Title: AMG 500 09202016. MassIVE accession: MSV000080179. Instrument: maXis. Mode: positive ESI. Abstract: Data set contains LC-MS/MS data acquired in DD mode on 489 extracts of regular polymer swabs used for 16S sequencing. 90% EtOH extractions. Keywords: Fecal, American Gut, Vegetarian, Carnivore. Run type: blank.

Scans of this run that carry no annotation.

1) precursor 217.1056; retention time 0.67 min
{"mz_values": [110.909,111.043,133.987,151.945,154.933,192.969,207.109,217.103],
 "intensity_values": [6.8,6.0,10.3,2.8,8.8,10.8,11.3,100.0]}

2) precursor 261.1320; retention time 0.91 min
{"mz_values": [113.943,132.957,186.907,213.971,232.945,234.947,236.891,237.001,244.941,251.123,259.286,261.133],
 "intensity_values": [8.1,9.9,8.7,10.1,9.6,9.0,4.1,6.1,7.5,8.7,4.3,100.0]}

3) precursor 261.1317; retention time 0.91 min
{"mz_values": [119.084,137.130,144.045,168.905,208.887,237.012,238.881,242.968,254.888,255.919,259.118,261.132],
 "intensity_values": [10.2,11.6,12.5,10.8,9.6,9.0,12.2,7.6,7.8,11.6,21.8,100.0]}

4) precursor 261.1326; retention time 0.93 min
{"mz_values": [81.074,84.041,154.044,164.971,192.992,210.954,213.971,225.132,231.900,236.919,256.048,261.133],
 "intensity_values": [6.5,10.0,15.4,15.8,12.3,13.8,10.4,9.2,15.8,5.4,9.2,100.0]}

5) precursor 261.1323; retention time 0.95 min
{"mz_values": [83.050,147.968,185.953,213.973,224.945,234.074,236.177,236.949,237.926,241.121,243.905,254.958,259.117,261.133],
 "intensity_values": [8.0,9.1,10.9,5.0,11.5,10.9,10.3,12.1,11.5,15.3,9.4,9.1,7.1,100.0]}

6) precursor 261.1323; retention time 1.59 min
{"mz_values": [113.058,133.101,151.005,199.170,219.932,220.012,236.971,254.979,259.117],
 "intensity_values": [63.1,38.4,33.8,46.1,29.2,52.3,40.0,55.4,100.0]}

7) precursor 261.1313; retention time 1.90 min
{"mz_values": [174.004,185.128,226.935,236.882,248.831,251.115,261.127],
 "intensity_values": [16.4,15.9,11.9,9.9,17.4,16.9,100.0]}

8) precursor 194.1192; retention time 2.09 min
{"mz_values": [109.959,120.979,133.090,135.042,136.048,151.944,153.946,168.949,169.964,170.960,176.972,188.932,194.122],
 "intensity_values": [8.2,14.4,12.1,8.6,12.1,16.7,9.7,13.6,23.7,13.2,11.7,15.6,100.0]}

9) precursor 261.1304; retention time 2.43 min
{"mz_values": [133.957,144.998,172.942,207.980,234.872,237.997,246.879,259.111,261.131],
 "intensity_values": [7.7,11.2,15.4,14.3,8.4,11.5,11.9,15.7,100.0]}

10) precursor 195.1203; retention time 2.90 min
{"mz_values": [89.058,135.041,152.104,154.950,171.959,172.949,177.103,195.116],
 "intensity_values": [8.8,38.8,21.8,24.5,13.6,23.8,29.3,100.0]}

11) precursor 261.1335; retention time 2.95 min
{"mz_values": [191.004,259.100,261.135],
 "intensity_values": [11.8,10.3,100.0]}

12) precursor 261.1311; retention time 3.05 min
{"mz_values": [236.886,240.064,253.887,261.129],
 "intensity_values": [13.2,10.1,7.8,100.0]}

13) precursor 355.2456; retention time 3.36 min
{"mz_values": [81.069,208.999,218.262,225.181,252.967,290.904,293.133,320.964,353.228,355.244],
 "intensity_values": [7.4,7.8,9.5,4.0,6.3,7.2,7.4,5.9,20.3,100.0]}

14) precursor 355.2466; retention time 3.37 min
{"mz_values": [80.948,113.963,119.046,165.092,207.185,237.100,314.248,336.898,337.210,352.337,353.247,355.247],
 "intensity_values": [6.2,7.3,5.1,10.2,8.9,5.6,6.2,10.2,7.0,6.5,3.0,100.0]}

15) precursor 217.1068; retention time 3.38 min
{"mz_values": [146.060,152.944,153.023,174.959,190.968,215.088,217.105],
 "intensity_values": [13.9,16.0,12.8,7.6,15.3,11.8,100.0]}

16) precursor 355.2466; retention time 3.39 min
{"mz_values": [123.119,148.085,169.088,230.100,241.996,311.021,337.327,353.199,353.236,355.248],
 "intensity_values": [6.5,4.0,10.5,6.5,9.0,8.7,8.7,11.5,13.6,100.0]}

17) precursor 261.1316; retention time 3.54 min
{"mz_values": [228.065,231.918,232.003,236.889,252.883,259.117,261.134],
 "intensity_values": [6.8,14.3,6.4,10.7,9.3,8.2,100.0]}

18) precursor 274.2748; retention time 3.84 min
{"mz_values": [89.083,93.067,102.090,106.088,177.971,179.009,230.247,250.935,256.266,257.268,258.178,274.277],
 "intensity_values": [3.6,3.1,3.2,5.9,2.3,3.7,1.9,3.4,13.0,1.8,3.0,100.0]}

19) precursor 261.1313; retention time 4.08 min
{"mz_values": [147.074,150.965,235.999,247.885,256.968,259.119,261.132],
 "intensity_values": [14.9,10.0,10.8,9.6,12.0,13.7,100.0]}

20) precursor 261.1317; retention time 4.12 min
{"mz_values": [129.058,198.193,233.165,248.930,261.130],
 "intensity_values": [7.8,9.9,6.2,4.8,100.0]}

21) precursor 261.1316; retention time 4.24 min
{"mz_values": [127.039,190.878,195.975,237.874,254.910,256.961,261.131],
 "intensity_values": [23.8,11.4,14.3,9.5,14.3,11.9,100.0]}

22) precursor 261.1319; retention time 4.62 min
{"mz_values": [81.068,199.147,232.882,236.931,237.301,248.901,259.120,261.131],
 "intensity_values": [6.8,7.0,8.5,5.8,2.3,4.7,7.4,100.0]}

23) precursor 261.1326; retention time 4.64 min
{"mz_values": [103.078,229.900,238.211,238.946,244.149,259.115,259.286,261.133],
 "intensity_values": [12.0,9.9,10.5,6.9,15.3,9.0,7.5,100.0]}

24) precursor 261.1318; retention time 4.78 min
{"mz_values": [115.077,133.056,199.171,208.848,211.852,238.889,238.920,239.937,243.139,261.130],
 "intensity_values": [8.7,7.6,13.1,7.6,9.6,7.0,7.0,10.2,6.1,100.0]}

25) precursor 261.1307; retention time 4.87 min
{"mz_values": [113.033,215.094,227.866,256.881,259.111,261.131],
 "intensity_values": [6.0,3.7,9.3,12.0,7.3,100.0]}

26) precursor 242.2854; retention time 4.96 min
{"mz_values": [85.090,85.103,242.287],
 "intensity_values": [5.1,13.8,100.0]}

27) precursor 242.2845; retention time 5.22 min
{"mz_values": [85.103,146.978,242.282],
 "intensity_values": [13.5,14.9,100.0]}

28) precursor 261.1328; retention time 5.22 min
{"mz_values": [226.885,237.887,259.062,259.120,261.130],
 "intensity_values": [7.5,4.5,12.7,19.8,100.0]}

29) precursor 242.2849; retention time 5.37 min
{"mz_values": [83.084,108.071,135.073,169.098,183.155,242.286],
 "intensity_values": [4.6,9.7,7.7,8.4,8.9,100.0]}

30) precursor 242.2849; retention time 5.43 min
{"mz_values": [85.102,162.910,242.287],
 "intensity_values": [10.4,12.8,100.0]}

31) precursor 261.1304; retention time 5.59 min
{"mz_values": [174.103,230.860,236.885,261.134],
 "intensity_values": [12.6,5.6,6.0,100.0]}

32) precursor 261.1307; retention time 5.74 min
{"mz_values": [88.079,254.890,259.120,261.130],
 "intensity_values": [9.6,4.4,4.2,100.0]}

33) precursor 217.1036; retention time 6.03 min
{"mz_values": [197.150,217.104],
 "intensity_values": [10.3,100.0]}

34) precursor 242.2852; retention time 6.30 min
{"mz_values": [85.102,123.095,179.144,219.199,242.287],
 "intensity_values": [11.1,4.5,4.3,4.5,100.0]}

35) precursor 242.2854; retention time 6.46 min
{"mz_values": [85.102,93.071,223.006,242.286],
 "intensity_values": [15.1,5.0,7.6,100.0]}

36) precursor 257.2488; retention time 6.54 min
{"mz_values": [81.068,85.099,88.074,89.058,97.062,102.061,117.096,121.082,125.100,173.153,177.164,219.212,233.213,257.249],
 "intensity_values": [18.9,19.5,9.5,14.6,10.0,8.4,11.4,11.6,8.6,9.7,8.6,8.9,8.6,100.0]}

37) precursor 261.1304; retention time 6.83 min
{"mz_values": [236.892,261.133],
 "intensity_values": [16.5,100.0]}

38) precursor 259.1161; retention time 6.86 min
{"mz_values": [104.110,184.074,259.115],
 "intensity_values": [11.7,4.7,100.0]}

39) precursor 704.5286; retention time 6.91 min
{"mz_values": [83.085,95.084,137.134,159.119,184.076,312.299,341.286,416.318,417.323,418.324,563.505,564.508,565.519,567.548],
 "intensity_values": [6.0,5.6,3.3,3.2,30.6,3.8,3.6,12.7,8.8,2.9,100.0,31.5,5.4,3.4]}

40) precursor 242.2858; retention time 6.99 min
{"mz_values": [85.098,150.124,177.161,206.975,214.224,242.286],
 "intensity_values": [12.0,7.8,13.2,21.3,11.2,100.0]}

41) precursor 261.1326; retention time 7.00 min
{"mz_values": [149.134,198.194,244.175,261.130],
 "intensity_values": [6.0,8.9,13.4,100.0]}

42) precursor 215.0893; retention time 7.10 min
{"mz_values": [214.070,214.218,215.087,215.133],
 "intensity_values": [8.8,22.3,100.0,10.7]}

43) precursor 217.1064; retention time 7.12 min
{"mz_values": [215.087,217.106],
 "intensity_values": [9.1,100.0]}

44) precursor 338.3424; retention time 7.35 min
{"mz_values": [84.091,107.086,114.091,122.106,128.108,139.112,192.186,205.194,224.128,261.264,283.288,303.303,321.305,338.344],
 "intensity_values": [12.2,11.6,11.6,10.9,10.6,14.2,10.3,13.2,19.2,11.6,13.9,12.2,8.9,100.0]}

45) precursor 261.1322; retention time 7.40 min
{"mz_values": [198.178,237.881,259.115,261.130],
 "intensity_values": [5.3,13.8,31.1,100.0]}

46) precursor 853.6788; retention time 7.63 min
{"mz_values": [99.079,117.092,233.179,246.132,283.266,284.270,311.292,312.292,597.432,602.085,808.024,849.710,851.720,853.674],
 "intensity_values": [1.7,1.6,1.1,1.1,5.2,1.8,5.5,2.8,1.7,1.2,1.8,3.2,1.1,100.0]}

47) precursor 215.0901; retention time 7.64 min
{"mz_values": [213.750,214.212,215.089],
 "intensity_values": [8.4,15.6,100.0]}

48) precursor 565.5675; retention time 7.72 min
{"mz_values": [95.085,247.247,264.246,281.299,282.281,283.285,284.813,299.308,300.312,309.329,310.312,311.315,327.336,565.571],
 "intensity_values": [7.0,6.2,5.8,19.9,100.0,8.3,5.3,37.8,16.5,38.3,68.7,19.4,36.1,95.3]}

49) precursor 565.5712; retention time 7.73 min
{"mz_values": [87.043,264.269,281.297,282.282,283.281,299.306,300.307,309.330,310.311,311.306,327.336,563.344,563.520,565.571],
 "intensity_values": [7.3,7.0,9.7,100.0,9.2,38.7,12.1,36.3,69.7,8.3,54.6,6.4,6.6,93.3]}

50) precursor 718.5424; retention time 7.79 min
{"mz_values": [95.085,109.101,117.094,123.117,283.264,284.269,308.297,309.276,310.291,339.288,575.504,577.518,578.522,579.526],
 "intensity_values": [3.8,5.0,4.1,3.0,4.1,3.5,9.7,9.7,3.3,3.5,6.0,100.0,40.0,9.1]}

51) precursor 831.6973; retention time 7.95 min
{"mz_values": [252.271,264.271,265.271,282.279,283.265,284.267,311.296,312.299,630.619,648.626,810.680,811.699],
 "intensity_values": [2.6,18.3,2.4,2.1,100.0,13.6,96.3,17.4,2.6,3.8,5.9,2.7]}

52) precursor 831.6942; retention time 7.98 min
{"mz_values": [252.271,264.269,265.272,283.265,284.266,285.267,311.296,312.299,630.614,631.627,648.633,649.628,810.687,811.698],
 "intensity_values": [3.7,12.7,5.7,98.2,17.0,3.8,100.0,18.5,3.1,2.3,4.5,2.5,6.1,3.3]}

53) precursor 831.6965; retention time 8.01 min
{"mz_values": [264.269,283.264,284.267,311.295,312.300,630.629,648.639,649.635,810.681,811.697],
 "intensity_values": [10.0,98.5,18.3,100.0,17.0,4.6,5.1,2.3,4.3,2.0]}

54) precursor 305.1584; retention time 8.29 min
{"mz_values": [95.084,107.074,113.061,133.084,180.025,205.065,244.167,251.144,303.104,303.145,305.160],
 "intensity_values": [8.4,19.9,13.1,21.5,12.7,13.9,12.4,19.5,12.7,78.1,100.0]}

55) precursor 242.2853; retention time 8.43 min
{"mz_values": [81.065,242.283],
 "intensity_values": [12.1,100.0]}

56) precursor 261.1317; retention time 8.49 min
{"mz_values": [217.061,243.211,259.116,259.280,261.129],
 "intensity_values": [8.0,11.5,13.0,5.0,100.0]}

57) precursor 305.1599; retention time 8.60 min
{"mz_values": [95.085,117.071,195.050,199.172,265.239,303.139,303.193,303.302,305.156],
 "intensity_values": [8.5,7.2,7.7,6.1,5.6,28.6,7.4,13.8,100.0]}

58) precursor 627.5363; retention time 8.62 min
{"mz_values": [115.086,116.072,116.090,123.120,133.099,307.318,308.297,321.335,351.304,352.280,352.313,369.309,625.540,627.531],
 "intensity_values": [46.0,11.0,7.3,6.8,12.1,6.4,13.6,10.8,16.4,7.9,6.0,16.3,26.3,100.0]}

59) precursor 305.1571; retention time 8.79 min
{"mz_values": [113.063,163.123,199.170,209.130,229.088,244.176,286.232,303.098,303.141,305.156],
 "intensity_values": [14.3,14.3,6.1,17.8,12.2,14.3,9.1,10.9,100.0,94.8]}

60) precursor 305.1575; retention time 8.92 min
{"mz_values": [109.099,126.130,137.983,145.068,167.110,303.145,305.158],
 "intensity_values": [16.4,15.6,7.6,22.7,10.9,56.7,100.0]}
